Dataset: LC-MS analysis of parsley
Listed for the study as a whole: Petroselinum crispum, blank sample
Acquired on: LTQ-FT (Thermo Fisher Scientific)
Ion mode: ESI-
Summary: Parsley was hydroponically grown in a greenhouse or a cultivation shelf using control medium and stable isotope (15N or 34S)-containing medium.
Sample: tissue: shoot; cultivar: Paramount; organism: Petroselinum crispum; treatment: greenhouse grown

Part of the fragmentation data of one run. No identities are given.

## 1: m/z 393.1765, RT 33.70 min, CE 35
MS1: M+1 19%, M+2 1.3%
347.2827; 100
345.2626; 34
300.1970; 28
313.2345; 22
331.3112; 17
348.2861; 14
375.2738; 13
330.2234; 12
378.0721; 11
297.2756; 8
179.0039; 8

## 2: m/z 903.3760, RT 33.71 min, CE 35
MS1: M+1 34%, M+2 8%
757.2776; 100
477.1138; 67
885.1575; 56
880.9182; 56
336.9859; 55
479.2903; 52
655.4968; 43
873.4559; 32
741.0603; 29
715.0302; 29
886.7402; 27
630.2634; 26
872.0359; 17
800.3335; 17
345.9623; 16
857.2476; 15
697.3596; 14
859.0618; 13
393.3742; 12
801.3794; 10
571.4603; 8

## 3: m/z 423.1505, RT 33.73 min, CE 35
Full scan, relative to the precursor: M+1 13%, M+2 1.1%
405.2205; 100
363.1248; 74
174.9337; 39
156.9727; 31
173.1429; 28
305.2461; 11
387.1740; 9
129.0219; 9
214.9931; 9
130.9783; 9
193.1213; 8
190.9420; 8
179.1052; 7
274.8853; 5
361.1891; 5
337.2507; 4

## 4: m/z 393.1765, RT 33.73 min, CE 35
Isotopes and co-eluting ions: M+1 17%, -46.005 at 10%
347.1802; 100
345.1667; 62
300.0757; 54
331.3045; 47
179.1282; 26
313.2396; 24
375.2986; 20
348.2509; 20
330.1405; 14
283.3286; 10
378.1731; 10
333.1141; 9
213.1662; 8
282.0709; 6
159.0145; 5
142.9940; 4
235.1620; 4

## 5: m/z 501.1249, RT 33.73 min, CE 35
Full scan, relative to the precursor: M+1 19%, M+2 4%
339.1377; 100
163.0512; 24
223.0073; 8
337.0609; 7

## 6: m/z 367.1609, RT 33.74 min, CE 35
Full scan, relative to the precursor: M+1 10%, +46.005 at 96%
235.1038; 100
161.0421; 12

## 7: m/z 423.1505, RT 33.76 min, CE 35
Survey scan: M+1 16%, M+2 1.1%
405.1453; 100
363.0932; 69
175.0755; 48
172.9960; 34
406.2207; 29
157.0061; 28
364.2373; 19
191.0639; 12
305.1425; 10
215.0212; 9
387.2294; 9
192.9688; 9
131.0181; 9
361.3520; 8
337.2061; 6
235.0818; 6
306.2621; 5
142.9413; 5
161.0225; 5
174.0167; 5
335.0426; 4
176.0203; 4
129.0425; 4

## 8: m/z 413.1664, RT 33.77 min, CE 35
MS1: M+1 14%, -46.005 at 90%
367.1170; 100
137.0925; 64
369.0481; 21
233.0641; 17
395.2265; 17
394.2975; 16
249.0568; 9
188.0841; 8
324.7928; 8
149.0170; 7
381.3995; 7
353.2520; 5
284.0504; 4
398.1474; 4
250.2172; 4

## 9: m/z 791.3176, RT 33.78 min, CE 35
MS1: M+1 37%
423.3203; 100
773.3764; 33
461.3617; 28
747.2439; 27
743.3046; 27
275.0159; 23
701.5496; 18
528.4512; 17
671.4976; 16
629.4312; 16
515.4021; 15
543.2266; 14
659.9933; 13
511.0188; 13
772.7668; 13
622.0410; 11
435.2466; 10
481.4345; 10
712.5381; 10
405.2232; 9
477.1450; 9
731.3323; 8
704.2829; 8
745.3754; 8
345.3423; 7
430.9976; 7
769.9238; 7
367.0571; 7
399.4202; 6
332.8992; 6
486.1767; 6
757.4983; 6
775.9112; 5
729.2906; 4

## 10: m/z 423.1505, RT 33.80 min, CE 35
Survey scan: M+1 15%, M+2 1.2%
405.1529; 100
363.1696; 65
175.0755; 40
173.0369; 29
156.9274; 20
406.2400; 13
387.1702; 12
305.2466; 11
361.1720; 10
215.0164; 9
191.0742; 9
364.2147; 9
192.9411; 8
130.8736; 8
129.0629; 5
335.1379; 5
235.1031; 4
143.0655; 4

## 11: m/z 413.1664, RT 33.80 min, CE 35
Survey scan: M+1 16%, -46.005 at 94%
367.2446; 100
137.0040; 29
395.2702; 21
279.1415; 10
145.0348; 8
376.2989; 6
188.1369; 6
325.2613; 6
368.0551; 6
322.9541; 6
305.0179; 5
353.3571; 5
175.2271; 5
163.0959; 4
223.1149; 4
370.1336; 4
209.0634; 4

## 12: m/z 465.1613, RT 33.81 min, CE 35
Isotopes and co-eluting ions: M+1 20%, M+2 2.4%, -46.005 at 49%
419.2314; 100
447.3007; 50
285.2128; 19
421.2129; 14
303.0644; 10
431.4788; 6
404.2350; 6
437.2950; 5
333.1641; 5
403.1709; 4
188.9962; 4

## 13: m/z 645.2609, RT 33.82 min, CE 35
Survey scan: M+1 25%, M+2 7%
627.2774; 100
469.2656; 92
307.2378; 14
451.2957; 13
585.2203; 12
609.3519; 9
565.2723; 7

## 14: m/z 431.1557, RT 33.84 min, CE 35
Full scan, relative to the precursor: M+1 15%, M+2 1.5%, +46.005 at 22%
299.1182; 100
149.0732; 56
191.0954; 20
130.9114; 19
179.0487; 9
413.2261; 8
250.7369; 7
220.8814; 6
137.0160; 6
143.0024; 6
232.9690; 5
269.0716; 4
385.0865; 4

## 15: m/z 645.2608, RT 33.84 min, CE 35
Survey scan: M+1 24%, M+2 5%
627.3724; 100
469.3135; 98
307.3517; 12
585.2924; 12
451.2044; 12
609.3127; 6

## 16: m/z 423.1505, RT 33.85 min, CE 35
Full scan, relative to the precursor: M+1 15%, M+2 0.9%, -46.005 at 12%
405.1823; 100
363.0934; 60
175.0084; 37
173.0826; 27
406.2326; 23
156.9479; 21
364.1026; 14
305.2744; 10
361.1898; 9
215.0910; 8
192.9740; 8
191.0317; 8
131.0047; 7
337.1968; 7
142.9532; 5
335.1153; 4

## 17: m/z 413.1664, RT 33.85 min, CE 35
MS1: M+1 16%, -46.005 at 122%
367.2333; 100
136.9046; 35
368.9199; 12
394.3465; 12
311.3229; 11
323.1030; 10
395.1687; 7
251.2821; 7
145.1035; 7
205.9895; 7
255.2449; 6
366.1279; 6
345.2343; 6
293.2673; 5
383.3176; 5
189.0791; 5
161.0649; 5
279.0814; 5
363.2624; 4

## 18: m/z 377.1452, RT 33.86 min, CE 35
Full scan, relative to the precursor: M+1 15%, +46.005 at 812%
215.1448; 100
141.0401; 16
359.2351; 8
197.1058; 7
153.0326; 6
171.1138; 5
122.9656; 4

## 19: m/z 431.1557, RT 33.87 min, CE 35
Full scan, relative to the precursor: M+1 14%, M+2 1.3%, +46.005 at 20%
299.1999; 100
148.9559; 93
191.0325; 28
130.9463; 28
143.0967; 8
160.8994; 8
250.9910; 7
178.9032; 7
124.9763; 6
220.8985; 6

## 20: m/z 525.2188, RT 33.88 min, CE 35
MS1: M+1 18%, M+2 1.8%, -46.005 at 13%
479.2825; 100
507.2591; 41
335.1883; 40
506.4496; 14
465.4111; 11
175.0338; 10
349.2079; 8
464.3941; 6
489.2222; 6
156.9440; 5

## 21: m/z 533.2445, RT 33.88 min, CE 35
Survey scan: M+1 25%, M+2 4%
487.3076; 100
355.0986; 6

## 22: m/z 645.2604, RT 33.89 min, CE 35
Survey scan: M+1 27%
627.2125; 100
469.2671; 90
451.3380; 11
307.2363; 8
585.2234; 8
565.2310; 5

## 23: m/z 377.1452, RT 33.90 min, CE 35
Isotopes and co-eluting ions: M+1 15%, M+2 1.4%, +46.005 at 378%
215.0630; 100
140.9763; 19
359.1125; 10
197.1047; 8
153.1230; 6
171.1208; 5
178.9975; 4

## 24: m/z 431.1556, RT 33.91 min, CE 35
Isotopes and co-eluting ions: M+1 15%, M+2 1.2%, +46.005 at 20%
299.1140; 100
148.9504; 64
190.9578; 26
130.9412; 17
179.0951; 7
160.8943; 6
220.7480; 5
250.8843; 5
292.9978; 5
143.0248; 4

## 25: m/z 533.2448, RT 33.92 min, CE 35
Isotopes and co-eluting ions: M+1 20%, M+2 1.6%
487.3234; 100

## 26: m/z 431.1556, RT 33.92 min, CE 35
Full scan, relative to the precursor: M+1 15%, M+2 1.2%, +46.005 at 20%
299.0986; 100
148.8676; 92
190.9405; 37
131.0222; 26
300.2019; 26
179.0085; 12
250.8265; 10
220.9558; 9
142.9509; 9
150.0262; 8
160.9233; 7
233.0463; 6
293.1647; 4
124.9690; 4

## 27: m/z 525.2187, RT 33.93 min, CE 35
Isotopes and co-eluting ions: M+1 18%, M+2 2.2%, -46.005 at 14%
479.2682; 100
335.1395; 87
507.3508; 60
506.5917; 27
465.3016; 22
174.9856; 17
489.1752; 15
464.3932; 14
349.1207; 10
275.0480; 8
157.0092; 7
407.2711; 5
478.2608; 4

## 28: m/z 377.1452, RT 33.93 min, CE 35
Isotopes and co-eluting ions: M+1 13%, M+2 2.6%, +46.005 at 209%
215.0415; 100
141.0545; 18
197.1409; 8
153.1374; 8
359.3142; 8
123.0154; 6
171.1317; 6

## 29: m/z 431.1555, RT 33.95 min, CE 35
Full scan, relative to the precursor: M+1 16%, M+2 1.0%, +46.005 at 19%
299.1196; 100
148.9235; 84
191.0343; 29
130.9395; 25
300.2463; 17
178.9286; 10
142.9989; 9
250.9667; 9
160.8943; 5
124.9985; 5
293.0197; 4
220.9359; 4

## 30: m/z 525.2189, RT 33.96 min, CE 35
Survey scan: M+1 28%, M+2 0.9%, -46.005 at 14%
335.0318; 100
479.2095; 58
507.2051; 56
506.4564; 39
174.9763; 17
349.1896; 10
465.1808; 9
464.3819; 6
156.8912; 5
275.0930; 4

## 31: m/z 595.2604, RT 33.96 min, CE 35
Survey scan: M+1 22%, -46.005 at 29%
549.2371; 100
551.1954; 7
577.2719; 4

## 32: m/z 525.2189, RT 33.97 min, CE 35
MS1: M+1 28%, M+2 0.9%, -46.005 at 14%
481.2834; 100
509.1354; 92
347.1470; 40
351.2280; 35
467.3500; 26
365.3188; 13
447.2917; 12
175.0125; 8
321.1386; 7
510.1955; 6
336.3200; 6
489.0394; 5
337.3151; 5
335.2520; 5
157.0708; 4
161.1432; 4
373.0863; 4

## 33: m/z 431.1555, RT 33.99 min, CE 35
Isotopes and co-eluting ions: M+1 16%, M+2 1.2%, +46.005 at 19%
299.0707; 100
148.8831; 76
190.9870; 32
130.9237; 20
300.2088; 12
179.0218; 10
250.8963; 8
160.8985; 8
142.9711; 7
293.1459; 5
233.0710; 5

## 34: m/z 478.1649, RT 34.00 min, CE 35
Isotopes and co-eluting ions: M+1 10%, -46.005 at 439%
431.8138; 100
419.3679; 75
432.4217; 58
460.1583; 55
411.9416; 40
345.3493; 37
346.1863; 32
316.1817; 31
357.2034; 22
293.1256; 22
392.1829; 22
461.0422; 19
391.3031; 18
434.2873; 18
400.0802; 17
406.2957; 16
373.0217; 15
360.9967; 15
270.1686; 15
388.3072; 14
444.0445; 14
238.0852; 14
327.7770; 12
165.9762; 12
448.3354; 12
381.0241; 10
149.1239; 10
261.2687; 10
386.0764; 9
219.1819; 9
297.1860; 9
358.3846; 9
441.9813; 8
190.9297; 8
363.3765; 8
393.9623; 8

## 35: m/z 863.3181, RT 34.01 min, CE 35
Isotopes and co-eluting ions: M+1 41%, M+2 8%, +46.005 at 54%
819.3043; 100
845.2248; 26
832.3336; 22
773.4081; 21
776.3245; 20
431.0488; 18
481.9370; 14
833.6859; 12
774.6296; 10
615.1634; 9
385.1800; 8
430.0522; 8
647.4199; 7
826.8488; 7
328.1696; 6
734.5656; 6
521.3022; 6
335.3845; 6
360.9224; 5
664.3732; 5
537.0895; 5

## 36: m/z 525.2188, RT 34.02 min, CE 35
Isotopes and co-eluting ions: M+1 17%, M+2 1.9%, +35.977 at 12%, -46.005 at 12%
481.2926; 100
509.3126; 53
347.2664; 33
351.2550; 21
365.2086; 13
335.2316; 9
508.4311; 9
467.2322; 8
447.3410; 7
480.6714; 6
336.0538; 5
491.3562; 5
337.0042; 5
174.9825; 4
189.2226; 4

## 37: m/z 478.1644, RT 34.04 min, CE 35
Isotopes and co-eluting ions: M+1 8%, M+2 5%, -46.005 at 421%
432.1413; 100
460.0841; 57
419.1919; 51
448.3405; 21
394.1415; 19
416.0922; 15
359.2641; 15
294.1812; 15
316.0105; 14
402.0641; 12
406.3291; 11
390.1079; 11
320.0793; 11
414.9521; 10
214.9768; 10
460.9335; 10
390.8849; 10
388.9906; 9
349.1447; 8
360.0929; 8
347.3954; 7
363.2381; 7
358.0776; 5
160.9832; 5
341.9057; 5
193.1559; 5
442.3976; 5
183.8845; 5
425.1743; 5
434.4111; 4
299.0408; 4
251.8227; 4

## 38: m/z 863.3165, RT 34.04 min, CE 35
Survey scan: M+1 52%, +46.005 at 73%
818.9895; 100
830.7680; 83
430.1973; 72
431.1743; 69
687.2230; 67
845.1096; 60
424.1759; 55
306.2354; 48
678.2690; 48
777.2736; 46
832.6383; 44
803.6787; 44
461.3132; 43
661.7700; 42
815.0839; 39
503.2698; 39
833.6332; 38
575.4188; 31
827.7238; 28
538.1670; 21
557.2733; 20
841.2653; 18
725.6906; 16
357.3317; 15
513.3173; 13

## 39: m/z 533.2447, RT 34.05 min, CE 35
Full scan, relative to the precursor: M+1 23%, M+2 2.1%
488.3282; 100
487.4896; 12

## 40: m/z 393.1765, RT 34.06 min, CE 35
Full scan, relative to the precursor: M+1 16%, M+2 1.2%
345.1752; 100
267.1139; 99
375.2797; 86
313.2517; 72
347.1616; 59
348.1225; 52
300.1416; 49
378.1577; 28
331.3495; 22
248.9913; 18
231.0836; 15
212.8553; 14
330.0847; 12
178.8975; 11
143.0804; 10
279.0597; 10
259.1982; 8
263.3176; 7
186.9965; 6
283.0781; 6
273.0640; 5
214.0945; 4
287.2216; 4
